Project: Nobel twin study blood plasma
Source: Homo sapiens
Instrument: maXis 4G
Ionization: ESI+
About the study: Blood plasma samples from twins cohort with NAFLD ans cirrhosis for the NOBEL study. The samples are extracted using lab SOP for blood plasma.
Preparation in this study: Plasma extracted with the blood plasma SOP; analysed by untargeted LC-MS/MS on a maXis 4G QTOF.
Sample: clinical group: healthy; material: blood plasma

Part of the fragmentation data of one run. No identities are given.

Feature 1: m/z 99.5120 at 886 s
# ABUNDANT (>30%)
88.0040 / 97.0092
# LESS ABUNDANT (10-30%)
78.9987 / 89.0026 / 98.0067
# LOW ABUNDANCE (<10%)
87.0043

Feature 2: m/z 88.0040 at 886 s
# ABUNDANT (>30%)
76.0156 / 76.9322 / 77.0016 / 78.0003 / 78.9985 / 82.9985 / 88.0019

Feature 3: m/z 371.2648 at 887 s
# ABUNDANT (>30%)
371.2645
# LESS ABUNDANT (10-30%)
180.9578 / 216.9797 / 264.2670 / 363.2609
# LOW ABUNDANCE (<10%)
76.9062 / 96.9398 / 115.9603 / 118.9199 / 125.0873 / 135.9259 / 162.9491 / 181.0137 / 184.0110 / 184.0618 / 198.9691 / 212.8423 / 222.0320 / 238.8728 / 255.8301 / 259.0465 / 259.1659 / 261.1953 / 289.8457 / 292.8341 / 296.9124 / 305.2168 / 311.1942 / 313.1955 / 327.2291 / 333.0730 / 336.0965 / 347.0078 / 357.0208 / 359.8483 / 362.7628

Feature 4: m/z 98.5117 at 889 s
# ABUNDANT (>30%)
87.0037 / 96.0089
# LESS ABUNDANT (10-30%)
77.9988 / 88.0043 / 97.0089

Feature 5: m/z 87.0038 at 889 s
# ABUNDANT (>30%)
84.0163 / 87.0036
# LESS ABUNDANT (10-30%)
77.0015 / 81.9983

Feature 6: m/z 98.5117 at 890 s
# ABUNDANT (>30%)
87.0040 / 96.0089
# LESS ABUNDANT (10-30%)
77.9986
# LOW ABUNDANCE (<10%)
82.9959 / 97.0092

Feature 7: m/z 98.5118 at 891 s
# ABUNDANT (>30%)
87.0038 / 96.0089
# LESS ABUNDANT (10-30%)
77.9986
# LOW ABUNDANCE (<10%)
97.0102

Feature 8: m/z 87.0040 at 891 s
# ABUNDANT (>30%)
77.9992 / 87.0029
# LESS ABUNDANT (10-30%)
81.9949

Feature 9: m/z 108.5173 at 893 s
# ABUNDANT (>30%)
87.0039 / 96.0090
# LESS ABUNDANT (10-30%)
77.9984
# LOW ABUNDANCE (<10%)
86.0060 / 105.0140

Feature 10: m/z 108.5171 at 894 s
# ABUNDANT (>30%)
87.0037 / 96.0090
# LESS ABUNDANT (10-30%)
77.9982
# LOW ABUNDANCE (<10%)
86.0063 / 95.0108 / 105.0144

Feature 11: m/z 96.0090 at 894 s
# ABUNDANT (>30%)
85.0072 / 86.0058 / 96.0087
# LESS ABUNDANT (10-30%)
77.0039 / 77.9980 / 87.0051 / 88.0216 / 92.0481 / 94.0110
# LOW ABUNDANCE (<10%)
84.9933 / 87.0472 / 87.9452

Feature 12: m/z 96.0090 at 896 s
# ABUNDANT (>30%)
87.0040 / 96.0088
# LESS ABUNDANT (10-30%)
77.9974 / 86.0056
# LOW ABUNDANCE (<10%)
82.9958 / 88.0059 / 88.0233

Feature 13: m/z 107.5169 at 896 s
# ABUNDANT (>30%)
86.0061 / 87.0038 / 95.0115
# LESS ABUNDANT (10-30%)
77.0012 / 78.0002 / 88.9310 / 96.0099
# LOW ABUNDANCE (<10%)
79.9372 / 90.9072 / 90.9461 / 105.0146 / 106.0118

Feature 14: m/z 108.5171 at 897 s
# ABUNDANT (>30%)
87.0041 / 96.0090
# LESS ABUNDANT (10-30%)
77.9988 / 81.9367 / 97.0091 / 99.9471
# LOW ABUNDANCE (<10%)
86.0064 / 88.0037 / 90.9486 / 95.0111 / 105.0146

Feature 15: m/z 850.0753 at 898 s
# ABUNDANT (>30%)
808.0060
# LESS ABUNDANT (10-30%)
84.9579 / 210.9605 / 221.9978 / 236.9630 / 339.2073 / 339.9432 / 406.6913 / 493.5759 / 583.9706 / 600.5098 / 675.9758 / 686.6388 / 694.6017 / 793.7097 / 808.9943
# LOW ABUNDANCE (<10%)
164.9561 / 248.9229 / 249.0017 / 258.8305 / 280.8857 / 331.0160 / 373.6880 / 457.0938 / 472.9508 / 497.6849 / 659.6266 / 661.4395 / 702.1536 / 718.6533 / 743.6008 / 762.0720 / 791.5393 / 807.9319 / 808.0789 / 813.4798
